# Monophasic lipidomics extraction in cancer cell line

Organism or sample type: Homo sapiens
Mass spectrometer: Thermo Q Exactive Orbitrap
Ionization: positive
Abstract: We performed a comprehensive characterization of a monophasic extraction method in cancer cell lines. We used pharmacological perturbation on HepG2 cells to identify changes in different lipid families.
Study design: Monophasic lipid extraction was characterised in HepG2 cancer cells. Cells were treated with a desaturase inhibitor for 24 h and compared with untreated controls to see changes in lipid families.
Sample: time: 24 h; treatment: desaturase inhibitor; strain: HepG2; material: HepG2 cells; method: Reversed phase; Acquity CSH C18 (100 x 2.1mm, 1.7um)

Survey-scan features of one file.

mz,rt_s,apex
890.660,570,1.3e6
1070.704,570,4.1e5
886.633,570,3.1e5
806.634,571,1.0e6
728.558,571,4.4e5
807.632,572,1.9e6
904.538,572,1.5e6
849.702,572,1.2e6
875.663,572,7.1e5
820.650,572,6.2e5
570.457,572,3.4e5
579.439,572,3.0e5
563.465,572,2.3e6
800.558,572,1.8e6
763.155,572,1.4e6
879.592,572,1.1e6
774.095,572,1.0e6
863.725,572,7.8e5
945.701,572,7.7e5
1103.934,572,7.1e5
763.041,572,5.3e5
853.653,572,5.3e5
879.715,572,4.6e5
512.416,572,2.8e5
523.472,573,5.7e6
781.620,573,3.6e6
762.066,573,9.5e5
763.719,573,7.6e5
893.738,573,7.3e5
541.484,573,6.9e5
313.274,574,2.2e6
688.196,574,1.8e6
285.242,574,1.7e6
940.670,574,1.6e6
900.673,574,7.5e5
763.662,575,1.5e6
852.642,575,7.0e5
920.747,575,5.1e5
817.675,575,4.8e5
1022.517,576,6.1e5
413.785,576,5.0e5
868.607,576,4.4e5
549.488,577,5.5e6
789.558,577,5.1e6
892.603,577,2.8e6
789.200,577,2.6e6
930.553,577,1.7e6
788.014,577,1.4e6
934.595,577,1.2e6
846.670,577,1.1e6
789.056,577,6.1e5
852.588,577,4.9e5
634.542,577,4.1e6
826.569,577,2.9e6
799.608,577,2.5e6
837.614,577,1.7e6
889.742,577,1.3e6
833.649,577,1.0e6
976.728,577,9.9e5
1193.918,577,9.7e5
811.099,577,8.9e5
1120.493,577,5.3e5
694.538,578,3.0e6
875.719,578,1.8e6
1056.688,578,1.7e6
916.675,578,1.2e6
832.656,578,1.0e6
901.673,578,1.0e6
919.744,578,9.9e5
666.639,578,7.8e5
905.734,578,5.8e5
903.754,578,5.1e5
848.268,580,1.3e6
846.600,580,1.2e6
554.551,580,9.0e5
734.609,580,3.1e5
820.582,581,3.2e6
772.629,581,3.0e6
936.654,581,2.8e6
944.703,581,1.7e6
865.651,581,1.7e6
807.630,581,9.1e5
936.698,581,8.3e5
659.595,581,7.2e5
754.616,581,6.8e5
919.629,581,6.7e5
550.629,581,5.0e5
660.557,582,5.3e6
857.673,582,3.1e6
695.543,582,1.1e6
696.650,582,8.6e5
794.613,582,4.5e5
665.513,582,3.8e5
885.706,582,3.7e5
580.538,582,2.7e5
686.205,582,2.5e5
629.551,583,4.3e6
575.503,583,3.4e6
871.691,583,1.4e6
808.522,583,1.4e6
311.258,583,1.3e6
686.571,583,1.1e6
339.289,583,9.6e5
593.514,583,4.7e5
706.539,583,3.7e5
799.642,583,3.2e5
890.662,584,2.0e6
814.529,584,8.2e5
1004.468,584,4.6e5
912.509,585,2.2e6
974.714,585,1.6e6
269.100,585,6.9e5
815.554,585,6.6e5
815.571,585,5.3e5
567.499,585,4.9e5
901.738,585,4.3e5
1102.448,585,3.5e5
934.490,585,3.4e5
632.598,585,3.1e5
589.481,585,5.2e6
822.600,585,3.8e6
836.614,585,3.5e6
934.591,585,1.5e6
1155.971,585,1.3e6
1181.987,585,8.2e5
605.455,585,8.0e5
824.658,585,7.8e5
996.695,585,7.4e5
1130.446,585,5.2e5
778.583,585,4.3e5
626.573,585,4.0e5
606.582,585,3.9e5
844.579,585,3.7e5
862.631,585,3.5e5
744.634,585,2.5e5
700.572,585,2.4e5
1155.024,586,1.7e6
764.576,586,7.9e5
780.551,586,6.6e5
699.494,586,5.4e5
956.573,586,5.4e5
709.440,586,3.6e5
314.277,586,3.4e5
654.605,586,3.4e5
637.661,586,3.2e5
600.521,586,3.0e5
725.511,586,2.2e5
610.588,587,4.5e6
667.672,587,4.1e6
1132.095,587,3.6e6
742.537,587,2.7e6
624.605,587,1.7e6
1154.077,587,1.6e6
639.640,587,1.0e6
679.610,587,1.0e6
862.495,587,8.0e5
948.698,587,7.7e5
896.576,587,5.3e5
604.508,587,5.3e5
530.530,587,5.1e5
625.626,587,4.7e5
970.677,587,4.2e5
262.907,587,3.9e5
382.866,587,3.9e5
697.683,587,3.6e5
531.533,587,3.5e5
264.269,587,3.3e5
672.556,587,2.8e5
683.667,587,2.6e5
474.826,587,2.3e5
752.567,587,2.2e5
846.638,589,1.3e6
1181.041,589,1.3e6
579.534,589,7.6e5
962.669,589,4.1e5
615.496,590,5.8e6
631.470,590,9.5e5
1040.692,590,7.7e5
652.589,590,4.5e5
960.735,590,3.9e5
624.558,590,2.5e5
735.456,590,2.3e5
773.653,591,5.4e6
796.622,591,1.5e6
572.525,591,8.4e5
1006.740,591,8.1e5
790.535,591,5.7e5
337.274,591,5.1e5
822.637,591,4.4e5
1028.721,591,4.1e5
537.488,591,3.7e5
910.491,591,3.7e5
577.481,591,3.7e5
1133.313,591,3.4e5
1132.314,591,2.9e5
639.573,591,2.6e5
754.573,591,2.5e5
1107.449,591,2.4e5
904.483,591,2.2e5
888.510,591,2.5e6
